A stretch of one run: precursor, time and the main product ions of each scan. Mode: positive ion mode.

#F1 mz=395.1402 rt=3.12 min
# dominant, above 50% of base peak
244.2107
# intermediate, 10-50%
204.0106	244.2281	263.0941	276.0373	284.1693	300.1997	312.8723	315.8322	357.0099
# minor, below 10%
196.9730	197.0128	218.9858	220.1143	225.0235	265.0011	292.1736	292.8971	306.8293	318.7804	340.2102	356.9228

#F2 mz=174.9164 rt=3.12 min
# dominant, above 50% of base peak
158.0026
# minor, below 10%
155.9707	156.0512	156.9240	158.9585	159.0055	160.0085

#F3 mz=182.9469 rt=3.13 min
# dominant, above 50% of base peak
155.0835	155.0924	161.0567	161.0667
# intermediate, 10-50%
156.1176	159.9728	162.0540	162.0657	165.9857	169.0215	178.9888

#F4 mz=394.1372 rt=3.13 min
# dominant, above 50% of base peak
244.2117	336.9326
# intermediate, 10-50%
153.9967	184.0316	184.1411	209.9758	224.8414	262.1414	262.8464	275.9998	283.0556	285.1771	292.8817	294.3257	301.3005	310.1929	314.8450	317.9453	331.9587	348.1671	350.1590	356.8886

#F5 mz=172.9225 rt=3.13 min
# dominant, above 50% of base peak
158.0037
# intermediate, 10-50%
158.9613
# minor, below 10%
150.0402	152.0632	154.0630	154.9659	155.0782	155.9682	155.9741	157.1046	158.9974

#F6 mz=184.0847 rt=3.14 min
# dominant, above 50% of base peak
155.0874	161.0598	161.0674

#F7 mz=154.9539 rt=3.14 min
# dominant, above 50% of base peak
154.9846	154.9918
# intermediate, 10-50%
153.9964	154.1618	155.0690	155.0888	155.1260
# minor, below 10%
153.9592	154.0630	154.0796	154.1234	154.1976	154.9637	155.1528

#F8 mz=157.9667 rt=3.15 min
# dominant, above 50% of base peak
158.0034	158.0928	158.1003
# intermediate, 10-50%
157.0827
# minor, below 10%
156.8820	156.9580	156.9939	157.0067	157.0409	157.0533	157.1041	157.1325	158.0544	158.1527

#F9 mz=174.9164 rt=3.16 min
# dominant, above 50% of base peak
157.9989	158.0091
# intermediate, 10-50%
155.0874	158.9615
# minor, below 10%
155.9704	156.9801	159.0269	159.9583

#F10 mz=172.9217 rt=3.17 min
# dominant, above 50% of base peak
158.0023
# intermediate, 10-50%
158.9625
# minor, below 10%
153.0739	154.0242	154.9645	154.9883	155.0907	155.9773	157.0351	159.0068	159.0154	159.1218	169.8136

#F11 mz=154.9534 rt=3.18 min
# dominant, above 50% of base peak
150.1191	151.0863

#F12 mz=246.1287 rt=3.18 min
# dominant, above 50% of base peak
206.9129
# intermediate, 10-50%
159.0445	166.9632	166.9789	167.9133	187.0096	187.1018	188.8993	204.0028	205.1423	206.1928	206.9252	206.9363	207.1320	207.9889	208.0066	208.9451	209.0001	209.0103	222.1015	229.0736	229.9337

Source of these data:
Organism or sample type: Zostera marina
Material: leaf
Method: UPLC-QTOF DDA MS/MS, 1 uL injection
Extract: leaf surface, isopropanol dipping
Project: Zostera 171106 CDWpeak 150-1200mz
MassIVE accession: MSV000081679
